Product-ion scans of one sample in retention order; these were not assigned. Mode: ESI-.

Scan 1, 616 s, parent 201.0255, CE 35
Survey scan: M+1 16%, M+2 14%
m/z       height
59.013    100.0

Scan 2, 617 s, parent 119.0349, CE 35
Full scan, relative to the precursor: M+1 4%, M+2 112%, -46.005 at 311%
m/z       height
59.013    100.0

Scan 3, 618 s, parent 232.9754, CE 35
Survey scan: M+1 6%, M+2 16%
m/z       height
59.013    100.0

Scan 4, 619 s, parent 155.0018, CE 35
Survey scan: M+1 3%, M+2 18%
m/z       height
59.013    100.0

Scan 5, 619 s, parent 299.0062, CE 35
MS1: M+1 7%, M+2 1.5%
m/z       height
59.013    100.0
89.021    4.1
112.985   2.1
174.992   23.2
217.002   35.9

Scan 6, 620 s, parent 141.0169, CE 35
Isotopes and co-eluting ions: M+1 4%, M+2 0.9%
m/z       height
59.013    100.0

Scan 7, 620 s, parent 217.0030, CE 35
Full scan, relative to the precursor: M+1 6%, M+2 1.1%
m/z       height
59.013    100.0
174.992   4.9

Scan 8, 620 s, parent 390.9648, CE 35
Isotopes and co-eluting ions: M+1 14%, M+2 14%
m/z       height
59.013    63.9
174.992   32.5
217.003   100.0
218.006   2.2

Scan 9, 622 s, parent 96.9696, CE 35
m/z       height
41.998    2.1
76.970    2.9
78.959    100.0
79.957    4.8
96.969    4.9

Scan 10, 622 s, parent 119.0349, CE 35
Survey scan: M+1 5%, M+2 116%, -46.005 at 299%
m/z       height
59.013    100.0

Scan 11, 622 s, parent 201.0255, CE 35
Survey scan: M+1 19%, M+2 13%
m/z       height
59.013    100.0

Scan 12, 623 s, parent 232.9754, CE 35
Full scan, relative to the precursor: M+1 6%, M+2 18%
m/z       height
59.013    100.0

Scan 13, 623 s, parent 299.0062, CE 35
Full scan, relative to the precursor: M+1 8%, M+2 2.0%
m/z       height
59.013    100.0
89.021    4.7
112.985   3.2
129.001   4.1
132.982   2.8
174.992   21.1
217.002   33.0

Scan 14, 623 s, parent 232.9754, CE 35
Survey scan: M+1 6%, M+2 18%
m/z       height
59.013    100.0
61.018    2.1
87.982    2.6

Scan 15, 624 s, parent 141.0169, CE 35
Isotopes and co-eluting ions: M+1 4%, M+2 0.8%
m/z       height
59.013    100.0

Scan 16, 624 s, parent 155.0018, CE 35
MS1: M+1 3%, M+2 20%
m/z       height
59.013    100.0

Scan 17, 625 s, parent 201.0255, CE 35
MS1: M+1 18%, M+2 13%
m/z       height
46.010    2.6
52.898    2.5
59.013    100.0
60.017    11.6
81.921    2.3
99.925    7.4
109.999   2.2
141.936   2.6

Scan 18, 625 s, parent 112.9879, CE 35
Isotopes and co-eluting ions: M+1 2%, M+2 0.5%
m/z       height
68.995    100.0

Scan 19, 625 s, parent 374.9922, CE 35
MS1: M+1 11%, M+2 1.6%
m/z       height
59.013    68.8
78.959    2.9
144.978   2.0
174.992   41.8
201.025   3.2
210.909   3.4
217.002   100.0

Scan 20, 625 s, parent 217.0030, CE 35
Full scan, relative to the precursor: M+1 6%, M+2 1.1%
m/z       height
59.013    100.0
174.992   5.4

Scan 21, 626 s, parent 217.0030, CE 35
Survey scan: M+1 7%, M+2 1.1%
m/z       height
59.013    100.0
60.017    45.6
175.995   4.7

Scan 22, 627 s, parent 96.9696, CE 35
m/z       height
76.970    3.0
78.959    100.0
79.957    3.5
96.969    7.9

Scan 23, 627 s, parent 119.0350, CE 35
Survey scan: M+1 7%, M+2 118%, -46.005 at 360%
m/z       height
59.013    100.0

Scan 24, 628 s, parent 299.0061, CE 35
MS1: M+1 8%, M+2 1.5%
m/z       height
59.013    100.0
89.021    7.4
112.985   3.4
127.000   2.2
129.001   4.0
174.992   24.3
217.002   36.5
240.113   2.1

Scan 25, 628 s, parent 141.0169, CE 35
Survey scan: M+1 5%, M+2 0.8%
m/z       height
59.013    100.0

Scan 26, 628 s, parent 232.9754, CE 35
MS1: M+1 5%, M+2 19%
m/z       height
59.013    100.0

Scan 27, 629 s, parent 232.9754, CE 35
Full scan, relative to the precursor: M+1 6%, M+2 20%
m/z       height
59.013    100.0
61.018    3.7
87.982    2.6
131.972   2.6

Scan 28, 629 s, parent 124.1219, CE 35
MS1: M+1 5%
m/z       height
41.998    8.0
66.035    31.2
94.029    35.1
96.045    3.4
124.121   100.0

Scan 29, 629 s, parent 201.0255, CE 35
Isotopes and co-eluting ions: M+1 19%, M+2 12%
m/z       height
59.013    100.0

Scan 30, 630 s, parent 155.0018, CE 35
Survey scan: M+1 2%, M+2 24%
m/z       height
59.013    100.0

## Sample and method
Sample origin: Homo sapiens
Acquired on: Thermo Orbitrap Fusion Lumos Tribrid
Time: day 28 after CAR T infusion
Clinical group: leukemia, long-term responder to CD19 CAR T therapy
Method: HILIC negative
Treatment: CD19 CAR T cell therapy
Material: bone marrow serum
Sample: outcome: Long-term responders
Dataset: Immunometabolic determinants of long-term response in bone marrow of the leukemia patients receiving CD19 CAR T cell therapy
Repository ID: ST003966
